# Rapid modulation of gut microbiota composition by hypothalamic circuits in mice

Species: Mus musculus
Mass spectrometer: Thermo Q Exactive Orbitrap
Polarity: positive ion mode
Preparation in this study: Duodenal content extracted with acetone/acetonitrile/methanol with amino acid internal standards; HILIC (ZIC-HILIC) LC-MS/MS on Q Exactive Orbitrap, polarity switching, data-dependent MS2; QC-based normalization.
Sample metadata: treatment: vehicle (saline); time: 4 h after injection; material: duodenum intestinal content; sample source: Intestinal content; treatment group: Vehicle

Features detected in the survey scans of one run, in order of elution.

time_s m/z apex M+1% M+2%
314 410.290 9.0e5 27 -
314 102.091 8.8e5 - -
314 412.342 8.2e5 - -
314 685.358 7.5e5 39 -
314 72.081 3.9e5 - -
314 60.081 2.7e5 - -
314 196.170 2.7e5 - -
314 85.026 2.1e5 - -
314 60.079 1.3e5 - -
314 277.154 1.3e5 - -
314 432.280 9.0e4 - -
314 210.124 7.8e4 - -
314 486.291 7.7e4 - -
314 123.100 6.3e4 - -
314 68.050 4.7e4 - -
314 166.097 4.0e4 - -
317 384.311 7.5e5 - -
317 392.279 4.5e5 - -
317 420.310 2.9e5 - -
317 83.040 2.9e5 - -
317 201.113 2.6e5 - -
317 434.203 2.3e5 - -
317 663.334 2.1e5 29 -
317 272.294 1.8e5 - -
317 239.118 1.4e5 - -
317 284.295 1.2e5 - -
317 258.145 8.9e4 - -
317 116.143 5.7e4 - -
317 202.134 5.0e4 - -
317 149.042 4.5e4 - -
317 115.063 3.8e4 - -
320 156.059 5.7e5 6 -
320 124.112 3.2e5 - -
320 440.337 2.5e5 35 -
320 149.107 9.8e4 - -
324 358.295 1.5e6 - -
324 444.332 1.2e6 - -
324 180.102 1.1e6 - -
324 356.279 1.1e6 - -
324 366.264 6.8e5 22 -
324 83.041 2.2e5 - -
324 203.118 1.1e5 - -
324 218.129 8.1e4 - -
324 278.142 7.6e4 - -
324 193.133 7.1e4 - -
324 128.143 6.3e4 - -
324 125.107 6.3e4 - -
324 175.071 5.4e4 - -
324 237.159 4.7e4 - -
324 162.149 4.0e4 - -
327 382.258 8.4e5 - -
327 200.164 7.3e5 12 -
327 330.264 5.3e5 - -
327 438.321 4.0e5 25 -
327 416.300 4.0e5 - -
327 240.196 3.0e5 - -
327 163.123 2.6e5 - -
327 328.248 2.3e5 - -
327 430.316 1.7e5 - -
327 195.149 1.1e5 - -
327 343.197 1.1e5 - -
327 222.185 8.3e4 - -
327 178.123 7.6e4 - -
327 570.324 7.1e4 - -
327 209.128 5.7e4 - -
327 472.399 4.4e4 - -
327 264.126 4.2e4 - -
327 470.260 4.1e4 - -
327 458.363 3.7e4 - -
330 414.285 8.9e5 - -
330 204.113 3.8e5 11 -
330 442.352 3.5e5 28 -
330 340.248 3.4e5 - -
330 154.123 2.2e5 - -
330 235.144 1.6e5 - -
330 345.130 7.8e4 - -
330 142.086 5.7e4 - -
330 248.175 4.7e4 - -
330 220.100 4.2e4 - -
330 345.176 4.1e4 - -
333 314.232 1.7e6 17 -
333 162.102 1.6e6 9 -
333 245.186 6.4e5 11 -
333 83.058 4.2e5 - -
333 114.091 4.0e5 - -
333 72.081 3.7e5 - -
333 412.305 2.9e5 26 -
333 299.233 2.4e5 - -
333 137.107 1.5e5 - -
333 486.379 1.3e5 - -
333 300.216 1.2e5 - -
333 398.290 8.3e4 - -
333 191.118 4.6e4 - -
333 117.074 4.4e4 - -
333 326.232 3.7e4 - -
337 87.044 4.5e5 - -
337 147.115 2.9e5 - -
337 533.358 2.3e5 - -
337 444.368 1.8e5 32 -
337 312.217 1.2e5 23 -
